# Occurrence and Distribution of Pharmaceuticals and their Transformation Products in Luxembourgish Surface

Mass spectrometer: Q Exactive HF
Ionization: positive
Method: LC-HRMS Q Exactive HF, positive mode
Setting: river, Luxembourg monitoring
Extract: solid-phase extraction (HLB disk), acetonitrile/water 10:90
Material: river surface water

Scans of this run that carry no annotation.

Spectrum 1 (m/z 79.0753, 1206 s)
63.9978; 100 / 62.0186; 6
61.0108; 33

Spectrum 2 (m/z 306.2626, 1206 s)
288.2038; 68 / 273.7881; 49
270.2289; 65 / 261.9914; 50
242.9068; 47 / 230.9835; 45
224.1357; 51 / 211.9868; 58
162.1359; 59 / 150.1357; 54
149.1322; 50 / 137.1324; 75
122.1044; 53 / 118.8874; 57
107.0855; 70 / 95.0853; 66
86.0601; 67 / 81.0698; 100
77.0214; 53 / 71.0856; 45
50.9785; 43

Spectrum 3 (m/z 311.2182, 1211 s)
311.2190; 100 / 293.1893; 4
265.1945; 4 / 142.9386; 78

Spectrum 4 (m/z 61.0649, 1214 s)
61.0871; 1 / 61.0649; 100
61.0398; 16

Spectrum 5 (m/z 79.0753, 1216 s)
63.9978; 100 / 62.0186; 7
61.0108; 40

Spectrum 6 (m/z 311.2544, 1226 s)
311.2552; 100 / 293.1897; 3
142.9385; 48 / 109.1013; 2
95.0855; 4 / 81.0700; 2

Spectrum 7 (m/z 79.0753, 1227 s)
63.9978; 100 / 62.9900; 5
62.0186; 8 / 61.0108; 35

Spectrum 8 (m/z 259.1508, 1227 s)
259.1512; 100 / 245.0503; 16
241.1947; 2 / 241.1588; 1
231.0347; 2 / 215.0400; 26
213.1637; 1 / 208.1705; 3
201.0243; 3 / 199.1480; 1
185.1328; 1 / 135.1167; 1
105.0698; 1 / 95.0855; 1

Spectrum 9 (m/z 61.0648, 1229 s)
61.0649; 100 / 61.0398; 14

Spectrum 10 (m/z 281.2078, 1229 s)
281.2082; 100 / 263.1432; 5
253.1046; 5 / 235.2058; 5
235.1477; 7 / 211.1478; 6
207.1167; 7 / 197.1321; 8
151.1115; 5 / 133.1015; 5
123.1168; 10 / 121.1013; 5
109.1011; 12 / 97.1012; 7
95.0854; 15 / 85.1011; 6
83.0856; 7 / 81.0699; 12
71.0855; 8 / 69.0699; 9
67.0544; 5 / 57.0700; 11

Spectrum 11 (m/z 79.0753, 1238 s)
63.9978; 100 / 62.0186; 8
61.0108; 38

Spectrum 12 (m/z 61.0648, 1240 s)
61.0843; 14 / 61.0649; 100
61.0398; 17

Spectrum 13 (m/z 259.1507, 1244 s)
259.1512; 100 / 245.0503; 22
241.1949; 2 / 231.0345; 2
215.0400; 35 / 213.1637; 2
201.0243; 4 / 185.0300; 2
175.1478; 3 / 175.1117; 3
133.1010; 1 / 123.1167; 1

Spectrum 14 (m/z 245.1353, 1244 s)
245.1357; 100 / 231.0348; 28
227.1793; 2 / 217.0198; 2
215.0399; 12 / 213.1095; 1
201.0245; 31 / 199.1481; 2
187.0089; 3 / 175.1479; 2
115.0389; 2 / 95.0853; 1

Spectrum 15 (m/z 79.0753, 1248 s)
63.9978; 100 / 62.0186; 7
61.0108; 33

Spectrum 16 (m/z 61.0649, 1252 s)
61.0842; 17 / 61.0649; 100
61.0398; 15 / 60.0002; 1

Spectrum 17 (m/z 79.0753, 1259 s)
63.9978; 100 / 62.9900; 4
62.0185; 9 / 61.0108; 32

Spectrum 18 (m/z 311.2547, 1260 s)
311.2549; 100 / 293.1901; 1
265.1948; 1 / 142.9385; 24
109.1010; 1 / 90.9766; 1
83.0855; 1 / 69.0698; 1

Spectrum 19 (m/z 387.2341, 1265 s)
387.2350; 100 / 369.2775; 1
352.0746; 1 / 344.2811; 1
319.1639; 2 / 315.1784; 1
214.1591; 1 / 183.0032; 1
109.1015; 1 / 95.0854; 1
89.0597; 2 / 53.0057; 1

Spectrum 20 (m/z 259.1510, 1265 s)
259.1512; 100 / 245.0505; 17
231.0350; 2 / 215.0401; 30
207.8911; 1 / 207.8796; 1
201.0247; 2 / 185.0296; 1
149.1325; 1

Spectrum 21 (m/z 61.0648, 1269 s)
61.0843; 23 / 61.0649; 100
61.0398; 17

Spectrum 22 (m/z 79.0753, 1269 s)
63.9978; 100 / 62.9900; 5
62.0186; 7 / 61.0107; 43

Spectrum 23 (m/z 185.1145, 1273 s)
185.1150; 100 / 167.1068; 6
157.1010; 7 / 153.0886; 6
139.0422; 7 / 123.1168; 4
57.0332; 4

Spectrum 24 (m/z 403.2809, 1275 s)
403.2834; 100 / 382.3013; 1
371.1253; 3 / 335.1952; 3
335.0682; 3 / 331.2085; 7
301.7003; 1 / 198.9577; 2
127.9092; 1 / 125.0209; 14
117.0841; 1 / 106.8702; 1
97.1014; 1 / 80.9478; 2
78.9532; 1 / 70.0466; 1
63.8923; 1 / 62.9818; 2

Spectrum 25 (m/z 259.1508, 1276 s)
259.1511; 100 / 245.0502; 24
231.0345; 2 / 215.0399; 37
206.8217; 4 / 201.0243; 4
185.0294; 2

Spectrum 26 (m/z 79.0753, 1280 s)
63.9978; 100 / 62.0186; 8
61.0108; 30

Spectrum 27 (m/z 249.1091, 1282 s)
249.1095; 75 / 231.1739; 6
176.1196; 9 / 161.0961; 100
150.0675; 8

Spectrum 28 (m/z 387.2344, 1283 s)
387.2351; 100 / 384.7551; 1
355.0687; 1 / 327.1008; 1
270.1581; 1 / 183.0028; 1
173.1323; 1 / 167.9964; 1
116.9051; 1 / 93.9188; 1
89.0597; 1

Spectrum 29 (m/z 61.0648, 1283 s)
61.0649; 100 / 57.0871; 1

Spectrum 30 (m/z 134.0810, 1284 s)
134.0808; 100 / 116.0706; 28
104.0705; 11 / 86.0601; 8
79.0543; 14 / 57.0336; 13
56.0495; 8

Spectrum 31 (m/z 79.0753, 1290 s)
63.9978; 100 / 62.0185; 7
61.0108; 35

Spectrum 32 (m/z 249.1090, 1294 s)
249.1094; 100 / 231.1738; 7
193.1222; 2 / 189.1634; 2
176.1195; 3 / 175.1479; 2
161.0960; 32 / 160.1246; 8
150.0675; 18 / 133.1012; 4
118.0776; 6

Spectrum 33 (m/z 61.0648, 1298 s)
61.0649; 100 / 55.0445; 1

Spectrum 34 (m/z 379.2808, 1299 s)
379.2812; 100 / 364.9831; 8
361.1795; 5 / 346.9739; 10
311.1963; 7 / 311.1259; 69
295.7570; 4 / 293.7631; 4
207.7887; 16 / 184.8887; 5
142.9386; 25 / 90.9764; 7
68.8783; 5

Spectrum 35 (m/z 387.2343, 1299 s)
387.2349; 100 / 327.1008; 1
311.3771; 1 / 140.8877; 1

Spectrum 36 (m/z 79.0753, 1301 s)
63.9978; 100 / 62.0185; 8
61.0108; 36

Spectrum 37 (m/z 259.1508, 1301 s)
259.1511; 100 / 245.0503; 17
231.0354; 1 / 215.0400; 29
201.0246; 3 / 185.0295; 1

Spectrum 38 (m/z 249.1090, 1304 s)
249.1094; 100 / 231.1743; 6
193.1225; 1 / 189.1638; 2
176.1196; 2 / 161.0960; 23
160.1245; 1 / 150.0675; 4
133.1012; 1 / 118.0776; 2

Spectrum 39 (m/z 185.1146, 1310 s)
185.1148; 100 / 55.0720; 4

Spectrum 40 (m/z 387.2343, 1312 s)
387.2350; 100 / 330.8330; 1
327.1003; 2 / 218.7581; 1
197.0423; 1 / 164.0655; 1
159.8938; 1 / 84.1172; 1
79.9423; 1 / 73.9257; 1

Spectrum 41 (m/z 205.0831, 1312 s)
205.0835; 100 / 194.9587; 7
187.1113; 8 / 149.0957; 10
147.1167; 9 / 145.1016; 6
116.1069; 22 / 87.9940; 7
71.0603; 9

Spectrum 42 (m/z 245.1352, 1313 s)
245.1357; 100 / 231.0349; 33
217.0191; 2 / 215.0401; 13
201.0244; 32 / 187.0085; 2
164.9227; 2 / 115.0390; 1

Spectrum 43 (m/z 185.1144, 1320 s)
185.1148; 100 / 153.0882; 3
143.0855; 5 / 91.9540; 3
85.9868; 3

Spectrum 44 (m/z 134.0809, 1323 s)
134.0808; 100 / 116.0705; 21
104.0704; 9 / 100.1340; 7
86.0600; 15 / 79.0541; 8
76.9651; 7 / 73.9156; 6
73.0415; 6 / 57.0335; 11
56.0496; 13 / 51.9571; 5

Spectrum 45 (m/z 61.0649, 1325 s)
61.0842; 37 / 61.0649; 100
61.0397; 15

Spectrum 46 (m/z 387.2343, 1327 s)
387.2351; 100 / 327.0995; 1
183.0036; 1 / 89.0596; 1

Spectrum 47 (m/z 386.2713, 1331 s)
328.1021; 53 / 303.3728; 29
191.7856; 26 / 168.9033; 29
95.0490; 74 / 89.0598; 43
85.1012; 41 / 80.0742; 26
71.0855; 95 / 57.0700; 100

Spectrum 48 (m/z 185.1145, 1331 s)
185.1149; 100 / 179.1204; 3
171.0142; 4 / 164.1857; 3
157.1012; 6 / 153.0892; 5
143.0859; 5 / 124.8575; 3
74.0586; 3 / 56.0705; 3
56.0185; 3 / 53.0308; 3

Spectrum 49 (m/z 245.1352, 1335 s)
245.1357; 100 / 231.0349; 22
217.0193; 1 / 215.0399; 10
201.0244; 26 / 187.0090; 3
115.0389; 1

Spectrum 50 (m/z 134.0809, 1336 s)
134.0807; 100 / 116.0706; 22
104.1271; 6 / 104.0705; 11
86.0600; 16 / 73.9732; 6
57.0336; 11 / 56.0497; 10
54.9219; 6

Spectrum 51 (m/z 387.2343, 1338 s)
387.2348; 100 / 327.1000; 1
301.6936; 1 / 95.0855; 1

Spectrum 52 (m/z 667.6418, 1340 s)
667.6427; 5 / 312.2973; 86
311.2940; 100 / 59.0493; 10

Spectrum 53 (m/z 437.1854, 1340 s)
301.2109; 100 / 90.9767; 42

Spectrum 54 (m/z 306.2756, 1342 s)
306.2767; 36 / 301.6928; 54
292.0021; 37 / 282.8143; 33
261.9921; 68 / 175.1748; 24
90.9767; 100 / 54.8988; 27

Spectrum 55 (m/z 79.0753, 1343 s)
63.9978; 100 / 62.9900; 4
62.0186; 11 / 61.0108; 34

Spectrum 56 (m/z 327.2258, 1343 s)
327.2263; 100 / 273.0068; 2
142.9384; 3 / 133.0858; 5
98.9842; 10 / 98.0809; 2
96.9385; 2 / 89.0596; 10
71.8947; 2

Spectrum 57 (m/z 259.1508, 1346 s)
259.1512; 100 / 245.0504; 21
231.0349; 2 / 215.0400; 34
201.0247; 3

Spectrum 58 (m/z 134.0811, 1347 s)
134.0809; 100 / 116.0706; 17
104.0705; 18 / 86.0600; 17
79.0542; 11 / 57.0337; 15
56.0497; 8 / 50.9527; 6

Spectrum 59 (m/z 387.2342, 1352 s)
387.2350; 100 / 372.7146; 1
327.0994; 1 / 268.8209; 1
231.1812; 1 / 183.0027; 1
123.9390; 1 / 70.9124; 1

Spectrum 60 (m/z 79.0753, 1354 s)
63.9978; 100 / 62.0186; 9
61.0107; 29
